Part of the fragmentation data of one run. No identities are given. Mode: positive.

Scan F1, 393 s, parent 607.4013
peaks:
  104.106: 100
  350.891: 50
  461.834: 51
  604.378: 54

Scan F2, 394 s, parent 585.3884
peaks:
  89.057: 72
  101.059: 73
  133.084: 89
  159.135: 72
  327.288: 69
  427.174: 54
  524.276: 62
  583.347: 100

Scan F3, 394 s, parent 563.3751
peaks:
  131.105: 86
  147.104: 87
  177.994: 81
  203.169: 86
  237.106: 87
  548.535: 75
  560.849: 82
  561.357: 100

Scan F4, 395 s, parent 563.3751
peaks:
  133.083: 50
  145.120: 64
  188.915: 58
  475.217: 100
  476.205: 58
  560.349: 49
  561.341: 74

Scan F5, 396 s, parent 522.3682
peaks:
  86.096: 8
  104.106: 31
  105.110: 2
  124.999: 8
  166.063: 2
  184.073: 100
  185.075: 6
  258.110: 2
  339.290: 3
  504.344: 4

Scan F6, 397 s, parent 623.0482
peaks:
  351.957: 8
  393.973: 14
  413.977: 7
  415.968: 8
  455.988: 13
  475.991: 19
  477.987: 26
  540.008: 100
  541.013: 11
  558.021: 31

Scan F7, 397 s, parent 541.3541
peaks:
  86.095: 6
  104.106: 60
  105.109: 5
  146.981: 5
  240.098: 2
  339.286: 6
  485.264: 100
  486.268: 19
  504.342: 6
  511.799: 4

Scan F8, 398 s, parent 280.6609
peaks:
  86.096: 20
  104.106: 47
  112.990: 60
  131.002: 13
  136.930: 21
  162.945: 26
  180.956: 18
  184.073: 100
  192.956: 13
  210.968: 13

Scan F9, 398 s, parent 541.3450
peaks:
  104.107: 75
  146.980: 4
  184.075: 4
  339.288: 6
  485.265: 100
  486.270: 17
  504.345: 6
  511.792: 5
  512.292: 6
  541.339: 35

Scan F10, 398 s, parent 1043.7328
peaks:
  104.106: 40
  184.071: 9
  522.357: 100
  523.363: 30
  524.362: 11
  544.336: 6
  625.441: 10
  890.996: 5
  990.039: 5

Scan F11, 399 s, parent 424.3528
peaks:
  83.085: 6
  85.028: 100
  86.031: 15
  97.099: 6
  104.101: 8
  123.033: 8
  170.995: 6
  332.225: 6
  337.205: 7
  424.348: 26

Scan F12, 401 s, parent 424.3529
peaks:
  81.069: 7
  85.028: 100
  123.115: 7
  166.068: 6
  214.925: 5
  327.922: 6
  343.197: 9
  345.208: 11

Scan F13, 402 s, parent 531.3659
peaks:
  97.101: 18
  125.095: 43
  171.100: 70
  189.112: 17
  221.154: 16
  257.173: 100
  258.178: 23
  427.269: 39
  473.259: 18
  513.340: 29

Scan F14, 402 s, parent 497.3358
peaks:
  104.109: 58
  184.072: 100
  185.079: 24
  391.002: 19
  478.326: 30

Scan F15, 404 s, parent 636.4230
peaks:
  103.075: 92
  133.084: 96
  175.134: 80
  189.150: 100
  220.965: 80
  633.390: 79

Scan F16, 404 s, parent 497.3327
peaks:
  104.105: 21
  127.017: 12
  184.072: 100
  478.329: 17

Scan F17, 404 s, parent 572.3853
peaks:
  104.106: 20
  124.998: 5
  184.072: 100
  185.076: 7
  331.150: 6
  356.876: 5
  483.240: 6
  569.296: 11
  570.299: 5
  572.377: 8

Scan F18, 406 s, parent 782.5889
peaks:
  86.098: 5
  143.987: 4
  146.983: 13
  184.072: 100
  577.514: 5
  598.546: 5
  599.506: 7
  600.505: 8
  723.496: 10
  724.501: 8

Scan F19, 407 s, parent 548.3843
peaks:
  86.096: 9
  104.106: 32
  105.110: 4
  124.997: 8
  166.061: 4
  184.072: 100
  185.078: 9
  385.210: 4
  489.284: 3
  530.360: 5

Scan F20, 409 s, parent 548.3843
peaks:
  86.097: 8
  104.106: 51
  125.001: 12
  166.061: 4
  184.073: 100
  185.075: 5
  258.111: 5
  365.302: 5
  407.312: 7
  530.364: 5

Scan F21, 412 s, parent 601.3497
peaks:
  71.083: 4
  98.983: 8
  133.085: 4
  155.011: 13
  261.035: 4
  267.267: 4
  335.074: 6
  341.307: 100
  342.309: 29
  343.304: 4

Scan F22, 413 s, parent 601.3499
peaks:
  98.985: 7
  154.009: 8
  155.008: 11
  184.071: 26
  313.156: 7
  341.303: 100
  342.306: 11
  491.113: 6
  556.989: 6
  598.385: 10

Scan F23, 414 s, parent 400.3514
peaks:
  85.028: 100
  86.097: 9
  97.100: 7
  125.002: 6
  144.098: 8
  163.014: 10
  166.063: 6
  296.190: 6
  321.204: 7
  339.217: 15

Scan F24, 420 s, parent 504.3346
peaks:
  103.075: 10
  145.996: 15
  399.873: 9
  443.254: 21
  461.263: 100
  462.261: 37
  463.272: 16
  501.317: 15
  501.821: 8

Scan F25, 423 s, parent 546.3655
peaks:
  86.098: 5
  104.107: 54
  105.111: 6
  146.981: 23
  287.013: 5
  341.306: 21
  342.308: 5
  487.277: 100
  488.283: 37
  496.802: 5

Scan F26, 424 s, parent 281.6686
peaks:
  86.095: 21
  104.106: 52
  112.990: 62
  124.999: 25
  131.000: 26
  136.930: 19
  162.945: 26
  180.957: 18
  184.073: 100
  198.968: 17

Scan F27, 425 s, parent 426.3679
peaks:
  81.069: 3
  83.083: 7
  85.028: 100
  110.975: 4
  121.103: 4
  124.998: 3
  135.117: 5
  144.100: 14
  184.074: 3
  264.271: 3

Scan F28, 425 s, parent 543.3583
peaks:
  86.096: 3
  104.106: 59
  146.980: 5
  341.306: 6
  373.193: 2
  487.280: 100
  488.284: 16
  506.364: 6
  513.809: 5
  514.310: 3

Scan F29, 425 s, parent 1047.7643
peaks:
  104.106: 20
  184.071: 3
  506.353: 3
  524.371: 100
  525.376: 24
  526.377: 4
  538.381: 2
  546.351: 7
  547.355: 2
  627.467: 2

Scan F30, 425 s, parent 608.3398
peaks:
  104.107: 100
  105.108: 11
  477.222: 21
  487.278: 30
  488.291: 21
  506.290: 25
  511.271: 11
  546.352: 22
  547.348: 12
  562.318: 18

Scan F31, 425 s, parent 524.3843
peaks:
  86.096: 7
  104.106: 36
  105.109: 2
  124.999: 8
  166.062: 2
  184.073: 100
  185.076: 5
  258.111: 2
  341.305: 4
  506.362: 4

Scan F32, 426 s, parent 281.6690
peaks:
  104.107: 62
  112.990: 73
  118.919: 19
  124.999: 42
  136.930: 34
  154.941: 16
  162.947: 55
  180.957: 38
  184.072: 100
  192.957: 28

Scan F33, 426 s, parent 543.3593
peaks:
  86.096: 3
  104.106: 50
  105.110: 4
  146.983: 3
  341.301: 3
  487.280: 100
  488.282: 15
  506.353: 6
  513.810: 2
  514.310: 4

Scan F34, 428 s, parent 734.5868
peaks:
  124.999: 6
  133.085: 8
  184.071: 100

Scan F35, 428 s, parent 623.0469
peaks:
  351.959: 8
  393.971: 23
  413.972: 9
  415.974: 9
  455.987: 17
  475.995: 17
  477.990: 33
  540.005: 100
  541.007: 10
  558.017: 20

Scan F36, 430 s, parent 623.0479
peaks:
  289.942: 9
  393.969: 15
  413.979: 14
  415.971: 8
  455.990: 16
  475.993: 25
  477.989: 45
  540.006: 100
  541.010: 16
  558.019: 30

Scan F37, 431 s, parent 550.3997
peaks:
  86.094: 10
  104.106: 34
  184.071: 100
  186.083: 4
  258.109: 5
  473.310: 4
  532.374: 5

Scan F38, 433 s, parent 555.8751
peaks:
  132.101: 89
  179.112: 75
  314.672: 70
  418.871: 100

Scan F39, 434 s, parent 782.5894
peaks:
  146.982: 13
  184.072: 100
  185.073: 5
  193.129: 3
  577.517: 3
  598.550: 4
  599.508: 9
  600.501: 3
  722.544: 4
  723.498: 8

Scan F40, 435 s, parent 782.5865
peaks:
  86.096: 8
  146.980: 16
  184.073: 100
  185.076: 5
  577.521: 4
  578.525: 4
  599.510: 7
  600.502: 6
  723.501: 11
  724.502: 8

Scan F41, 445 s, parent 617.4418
peaks:
  125.095: 30
  171.102: 87
  189.111: 34
  257.175: 81
  343.249: 100
  427.268: 36
  477.991: 24
  513.341: 62
  514.346: 26
  540.009: 75

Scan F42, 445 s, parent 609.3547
peaks:
  106.972: 17
  606.401: 100
  606.893: 59
  607.311: 19
  607.389: 18

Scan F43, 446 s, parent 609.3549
peaks:
  89.061: 34
  133.085: 25
  334.049: 30
  606.395: 100
  606.894: 79

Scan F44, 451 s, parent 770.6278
peaks:
  147.100: 4
  184.073: 100
  185.077: 7
  568.864: 4
  708.519: 4
  713.450: 4
  767.396: 4
  767.457: 14
  768.463: 16

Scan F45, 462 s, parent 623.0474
peaks:
  351.960: 11
  393.972: 18
  413.975: 10
  415.973: 15
  455.989: 15
  475.995: 23
  477.989: 43
  540.006: 100
  541.007: 10
  558.020: 32

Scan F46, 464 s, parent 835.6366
peaks:
  146.980: 14
  184.071: 100
  649.538: 8
  651.528: 15
  652.620: 8
  773.512: 6
  776.595: 14
  782.562: 9
  832.573: 10
  833.591: 19

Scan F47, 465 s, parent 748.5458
peaks:
  86.093: 5
  89.060: 4
  102.066: 5
  184.072: 100
  185.073: 4
  364.260: 5
  385.276: 15
  386.281: 11
  745.598: 6

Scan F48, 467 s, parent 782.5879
peaks:
  86.096: 4
  146.982: 10
  184.073: 100
  185.077: 3
  577.527: 3
  599.503: 9
  600.509: 5
  722.556: 3
  723.497: 8
  724.500: 4

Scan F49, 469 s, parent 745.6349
peaks:
  184.073: 100
  185.075: 7
  203.176: 3
  271.158: 3
  364.255: 5
  385.270: 13
  386.280: 6
  601.514: 9

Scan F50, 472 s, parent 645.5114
peaks:
  89.059: 7
  103.076: 7
  184.072: 100
  185.075: 7
  468.179: 6
  642.430: 10
  642.931: 15
  643.420: 6

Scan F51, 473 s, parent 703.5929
peaks:
  87.044: 7
  133.085: 10
  164.109: 5
  184.073: 100
  185.076: 8
  294.084: 5
  373.210: 64
  374.215: 16
  465.155: 6
  701.471: 5

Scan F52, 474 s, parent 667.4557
peaks:
  133.088: 42
  184.074: 100
  374.212: 28
  386.781: 28
  402.281: 27
  504.374: 28
  664.437: 31

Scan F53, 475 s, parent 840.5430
peaks:
  184.072: 100
  185.079: 7
  374.218: 13
  723.493: 12
  778.594: 8
  782.566: 27
  783.566: 13
  784.582: 9
  836.601: 9
  838.642: 7

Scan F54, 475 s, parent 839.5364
peaks:
  184.072: 100
  185.073: 12
  723.496: 13
  776.596: 9
  778.620: 12
  782.574: 35
  835.656: 10
  836.617: 16
  837.618: 8
  837.698: 10

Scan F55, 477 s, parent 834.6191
peaks:
  146.979: 12
  184.072: 100
  185.077: 5
  649.511: 8
  651.529: 10
  775.523: 8
  776.599: 8
  777.600: 5
  778.606: 5
  832.578: 17

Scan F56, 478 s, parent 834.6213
peaks:
  184.073: 100
  185.076: 12
  651.528: 13
  773.518: 12
  774.511: 11
  774.577: 13
  775.540: 18
  778.598: 9
  782.565: 10
  832.574: 15

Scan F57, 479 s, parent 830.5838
peaks:
  146.983: 6
  184.072: 100
  185.075: 5
  649.531: 7
  651.531: 5
  651.597: 6
  652.603: 6
  775.526: 7
  776.589: 6
  830.574: 9

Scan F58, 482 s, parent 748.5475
peaks:
  124.999: 4
  177.110: 5
  184.072: 100
  185.076: 7
  186.082: 5
  279.270: 4
  325.205: 4
  364.263: 5
  385.270: 21
  386.278: 17

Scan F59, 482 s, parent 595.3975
peaks:
  123.041: 2
  137.132: 2
  319.193: 60
  320.200: 4
  337.203: 100
  338.208: 8
  355.215: 6
  371.277: 3
  575.522: 7
  593.524: 7

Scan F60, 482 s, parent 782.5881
peaks:
  86.096: 8
  146.981: 41
  184.072: 100
  577.521: 14
  578.526: 8
  599.504: 33
  600.507: 11
  723.494: 34
  724.498: 13
  780.554: 4

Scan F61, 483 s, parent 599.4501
peaks:
  237.109: 2
  319.194: 87
  320.199: 15
  321.205: 2
  321.232: 1
  337.204: 100
  338.208: 24
  339.210: 4
  355.215: 6
  356.216: 2

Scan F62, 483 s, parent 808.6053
peaks:
  86.095: 2
  124.997: 2
  146.981: 4
  184.072: 100
  185.075: 4
  625.516: 6
  627.529: 2
  749.512: 7
  750.508: 3
  751.529: 3

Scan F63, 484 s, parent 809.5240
peaks:
  86.096: 1
  146.980: 3
  184.072: 100
  185.076: 6
  625.523: 2
  748.572: 1
  749.517: 2
  750.511: 1

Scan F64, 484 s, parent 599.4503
peaks:
  319.192: 57
  320.196: 10
  325.210: 3
  337.204: 100
  338.206: 17
  341.201: 2
  355.213: 5
  426.320: 3
  504.323: 2
  535.323: 6

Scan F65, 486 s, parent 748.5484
peaks:
  107.086: 4
  133.102: 6
  184.073: 100
  185.075: 9
  337.202: 4
  364.261: 7
  365.266: 5
  385.272: 40
  386.275: 13
  607.506: 8

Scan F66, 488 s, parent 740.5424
peaks:
  89.059: 5
  184.072: 100
  203.179: 7
  313.279: 19
  378.173: 5
  599.505: 61
  600.511: 25
  666.483: 8
  686.421: 5
  737.449: 16

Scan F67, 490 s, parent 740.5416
peaks:
  133.084: 13
  147.098: 6
  184.072: 100
  185.078: 9
  313.272: 10
  599.502: 57
  600.501: 19
  601.497: 5
  737.448: 18
  738.448: 10

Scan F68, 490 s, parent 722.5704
peaks:
  133.082: 3
  184.072: 18
  461.264: 3
  542.491: 20
  543.493: 9
  584.502: 5
  666.483: 100
  667.486: 28
  668.485: 5
  720.477: 4

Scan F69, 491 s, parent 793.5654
peaks:
  86.097: 6
  184.073: 100
  185.073: 7
  186.076: 7
  542.492: 4
  666.482: 12
  725.563: 17
  726.560: 7
  727.558: 3
  789.619: 3

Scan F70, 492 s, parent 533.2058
peaks:
  161.095: 62
  162.098: 15
  175.110: 21
  176.117: 10
  231.173: 100
  232.177: 15
  339.250: 41
  382.184: 68
  383.185: 26
  384.184: 8

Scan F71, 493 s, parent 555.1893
peaks:
  183.061: 4
  216.926: 4
  361.225: 7
  404.167: 100
  405.165: 25
  406.169: 12
  553.349: 4

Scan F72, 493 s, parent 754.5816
peaks:
  133.088: 5
  184.072: 100
  191.126: 4
  478.333: 3
  666.491: 5
  725.559: 16
  726.556: 15
  727.583: 4
  751.058: 4
  752.394: 4

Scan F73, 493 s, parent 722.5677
peaks:
  86.095: 9
  133.082: 4
  146.983: 4
  177.111: 4
  184.073: 13
  542.489: 20
  666.483: 100
  667.419: 3
  667.487: 31
  720.589: 3

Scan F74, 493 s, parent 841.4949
peaks:
  184.072: 100
  666.485: 27
  723.492: 9
  725.558: 34
  726.553: 14
  782.560: 32
  783.562: 12
  799.486: 8
  837.684: 9
  838.693: 9

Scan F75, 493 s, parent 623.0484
peaks:
  351.956: 8
  393.970: 11
  413.976: 7
  415.974: 9
  455.989: 11
  475.995: 14
  477.990: 32
  540.007: 100
  541.008: 11
  558.018: 28

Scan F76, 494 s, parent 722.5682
peaks:
  86.096: 5
  184.073: 17
  191.125: 3
  209.122: 3
  481.247: 3
  542.490: 16
  666.482: 100
  667.490: 26
  668.506: 3
  719.576: 3

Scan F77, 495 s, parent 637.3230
peaks:
  133.085: 7
  184.072: 12
  337.023: 24
  338.023: 8
  393.086: 51
  470.110: 6
  525.173: 26
  579.354: 6
  581.245: 100
  582.240: 29

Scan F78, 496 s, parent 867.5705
peaks:
  184.073: 61
  603.538: 61
  604.536: 100
  605.547: 81
  666.478: 54
  725.562: 96
  726.557: 64
  782.574: 60
  807.629: 72
  808.589: 95

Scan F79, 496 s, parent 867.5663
peaks:
  133.084: 45
  184.071: 40
  604.538: 46
  605.544: 40
  725.555: 100
  726.566: 49
  807.649: 61
  808.600: 41
  809.587: 41
  810.603: 45

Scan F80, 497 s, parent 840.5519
peaks:
  184.073: 100
  185.079: 13
  666.485: 17
  667.480: 16
  725.559: 34
  726.565: 38
  782.561: 25
  783.574: 14
  837.689: 15
  838.687: 16

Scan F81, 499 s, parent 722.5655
peaks:
  86.093: 4
  89.061: 4
  147.102: 5
  184.073: 7
  542.490: 16
  543.490: 6
  666.484: 100
  667.487: 34
  668.488: 7
  722.559: 5

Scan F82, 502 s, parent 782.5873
peaks:
  86.096: 4
  146.981: 25
  184.072: 100
  185.075: 4
  577.518: 9
  578.524: 3
  599.501: 20
  600.505: 9
  723.494: 19
  724.496: 8

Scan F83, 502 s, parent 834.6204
peaks:
  146.981: 46
  184.073: 100
  649.519: 26
  650.523: 26
  651.529: 41
  773.515: 30
  774.517: 24
  775.526: 56
  776.532: 34
  832.586: 64

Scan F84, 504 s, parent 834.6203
peaks:
  146.980: 8
  184.073: 100
  649.521: 9
  650.587: 13
  651.534: 10
  774.581: 16
  775.524: 15
  776.582: 8
  778.609: 8
  832.576: 17

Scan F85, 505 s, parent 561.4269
peaks:
  126.055: 5
  274.273: 7
  281.172: 7
  283.184: 16
  502.393: 6
  559.133: 100
  559.420: 14

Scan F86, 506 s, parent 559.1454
peaks:
  223.056: 35
  225.065: 45
  281.171: 90
  283.044: 47
  301.056: 32
  339.257: 31
  357.069: 100
  557.380: 39

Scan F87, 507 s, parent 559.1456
peaks:
  121.849: 46
  209.033: 60
  255.118: 76
  281.170: 65
  357.070: 92
  358.066: 100
  361.235: 81
  461.361: 56
  557.387: 51

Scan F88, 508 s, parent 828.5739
peaks:
  86.097: 20
  146.980: 41
  184.072: 87
  645.483: 100
  646.486: 33
  649.521: 17
  769.477: 92
  770.483: 31
  773.509: 24
  774.584: 18

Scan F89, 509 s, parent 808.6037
peaks:
  86.096: 10
  146.981: 46
  184.072: 100
  603.535: 13
  604.538: 7
  625.518: 42
  626.521: 19
  749.510: 47
  750.513: 22
  751.524: 10

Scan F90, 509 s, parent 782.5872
peaks:
  86.096: 5
  146.981: 21
  184.072: 100
  185.076: 4
  577.519: 7
  599.502: 16
  600.504: 7
  723.495: 21
  724.497: 10
  780.554: 4

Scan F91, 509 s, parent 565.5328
peaks:
  95.085: 27
  97.100: 21
  121.100: 24
  135.116: 25
  149.131: 32
  163.147: 21
  247.240: 50
  265.251: 100
  266.255: 18
  339.250: 31

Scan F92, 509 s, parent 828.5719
peaks:
  86.096: 19
  146.981: 46
  184.072: 33
  623.504: 14
  645.487: 92
  646.487: 43
  649.517: 18
  769.478: 100
  770.483: 51
  773.512: 17

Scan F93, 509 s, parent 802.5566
peaks:
  86.097: 6
  146.980: 21
  184.073: 100
  185.075: 7
  619.471: 28
  620.477: 11
  625.517: 17
  743.464: 25
  744.466: 10
  749.512: 23

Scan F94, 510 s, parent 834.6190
peaks:
  146.980: 85
  184.072: 70
  649.517: 54
  651.531: 84
  652.536: 40
  773.513: 56
  774.578: 58
  775.526: 89
  776.527: 40
  832.584: 100

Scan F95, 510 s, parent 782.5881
peaks:
  86.096: 3
  146.981: 10
  184.073: 100
  185.076: 4
  577.519: 4
  599.501: 7
  600.505: 3
  723.494: 8
  724.496: 3
  780.555: 3

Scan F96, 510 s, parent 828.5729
peaks:
  86.095: 23
  146.981: 57
  184.072: 71
  645.482: 92
  646.489: 41
  769.478: 100
  770.482: 51
  771.482: 15
  773.508: 17
  774.578: 19

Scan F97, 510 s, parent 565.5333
peaks:
  95.084: 12
  121.101: 11
  135.115: 13
  153.127: 15
  247.167: 12
  247.243: 20
  265.251: 34
  339.251: 100
  340.253: 22
  563.430: 22

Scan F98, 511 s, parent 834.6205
peaks:
  86.096: 9
  146.980: 21
  184.072: 100
  649.511: 10
  651.529: 19
  773.509: 17
  774.583: 11
  775.523: 15
  776.526: 14
  776.589: 13

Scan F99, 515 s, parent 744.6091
peaks:
  89.060: 6
  103.074: 9
  184.072: 100
  185.077: 11
  364.257: 4
  385.271: 14
  417.253: 5
  599.515: 4
  600.510: 4
  744.599: 4

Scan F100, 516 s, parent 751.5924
peaks:
  146.981: 6
  159.139: 5
  184.072: 100
  185.078: 5
  385.274: 14
  386.276: 6
  568.508: 16
  570.460: 5
  692.498: 14
  693.498: 15

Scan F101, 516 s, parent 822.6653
peaks:
  89.061: 5
  133.083: 5
  184.073: 100
  185.073: 7
  759.520: 6
  760.533: 6
  762.577: 13
  769.478: 11
  808.573: 6
  820.613: 6

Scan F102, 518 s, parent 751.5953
peaks:
  86.095: 6
  133.082: 4
  184.072: 100
  185.075: 5
  385.273: 10
  386.289: 5
  568.504: 19
  569.512: 7
  692.497: 12
  693.500: 6

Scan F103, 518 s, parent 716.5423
peaks:
  89.058: 12
  95.087: 7
  103.073: 9
  133.083: 12
  177.110: 11
  184.071: 66
  239.242: 7
  575.504: 100
  576.504: 59
  577.507: 10

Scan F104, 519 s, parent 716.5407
peaks:
  89.059: 8
  101.059: 8
  109.100: 6
  133.085: 9
  145.120: 6
  184.072: 56
  239.233: 7
  575.505: 100
  576.505: 64
  577.507: 14

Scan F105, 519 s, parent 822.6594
peaks:
  146.978: 8
  177.110: 5
  184.074: 100
  185.076: 7
  638.585: 10
  645.480: 8
  751.568: 7
  759.535: 6
  762.582: 7
  769.477: 9

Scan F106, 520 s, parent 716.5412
peaks:
  89.060: 9
  133.084: 8
  184.072: 51
  239.238: 7
  306.278: 6
  337.271: 9
  382.905: 6
  575.507: 100
  576.507: 42
  577.514: 9

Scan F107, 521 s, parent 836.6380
peaks:
  86.097: 9
  146.980: 7
  184.072: 100
  650.584: 9
  652.610: 7
  774.580: 16
  775.529: 8
  775.588: 10
  833.647: 15
  834.605: 20

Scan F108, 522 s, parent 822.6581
peaks:
  133.085: 7
  147.105: 5
  184.072: 100
  185.076: 10
  760.525: 5
  763.585: 7
  765.602: 5
  808.586: 6
  819.618: 5
  822.646: 10

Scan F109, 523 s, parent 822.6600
peaks:
  86.095: 7
  133.083: 6
  146.980: 7
  184.072: 100
  638.587: 5
  759.535: 6
  762.580: 6
  763.580: 11
  819.622: 6
  820.625: 5

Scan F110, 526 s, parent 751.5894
peaks:
  86.095: 8
  146.980: 6
  184.073: 100
  385.280: 5
  386.282: 5
  568.505: 16
  569.504: 10
  692.497: 20
  693.501: 10
  749.444: 29

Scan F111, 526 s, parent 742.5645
peaks:
  89.059: 5
  133.084: 9
  164.010: 6
  184.073: 100
  185.073: 11
  295.195: 5
  313.278: 5
  599.501: 9
  601.522: 30
  602.519: 19

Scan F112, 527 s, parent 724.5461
peaks:
  124.997: 3
  184.072: 100
  279.268: 5
  361.274: 25
  362.274: 10
  364.263: 8
  542.494: 8
  543.493: 3
  666.485: 12
  667.486: 4

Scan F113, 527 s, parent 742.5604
peaks:
  89.060: 10
  95.086: 5
  103.073: 6
  164.006: 5
  177.111: 6
  184.073: 100
  599.501: 11
  600.493: 6
  601.521: 35
  602.523: 15

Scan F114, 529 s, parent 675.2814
peaks:
  87.043: 54
  133.084: 46
  184.072: 48
  199.097: 22
  263.125: 25
  407.140: 100
  408.146: 36
  417.253: 23
  445.270: 39
  639.461: 22

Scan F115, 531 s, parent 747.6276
peaks:
  89.059: 8
  133.086: 6
  164.007: 7
  184.072: 100
  185.074: 6
  361.272: 5
  568.505: 9
  609.520: 9
  692.494: 9
  703.463: 12

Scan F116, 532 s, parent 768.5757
peaks:
  86.095: 1
  89.057: 1
  125.000: 2
  184.072: 100
  185.076: 4
  341.304: 2
  625.519: 15
  626.522: 11
  627.523: 2
  766.552: 2

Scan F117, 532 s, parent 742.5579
peaks:
  89.058: 11
  133.085: 7
  164.006: 6
  177.110: 6
  184.072: 100
  599.500: 9
  601.519: 62
  602.516: 31
  603.531: 6
  703.466: 13

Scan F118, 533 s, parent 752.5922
peaks:
  133.083: 16
  177.110: 7
  184.073: 100
  361.274: 26
  390.276: 13
  609.522: 28
  610.527: 14
  692.495: 8
  749.531: 6
  750.551: 19

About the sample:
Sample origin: Homo sapiens
Mass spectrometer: maXis
Study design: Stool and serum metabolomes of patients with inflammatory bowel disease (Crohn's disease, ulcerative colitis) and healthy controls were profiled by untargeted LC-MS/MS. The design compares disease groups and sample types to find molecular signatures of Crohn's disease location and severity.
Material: blood serum
Clinical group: inflammatory bowel disease
Dataset: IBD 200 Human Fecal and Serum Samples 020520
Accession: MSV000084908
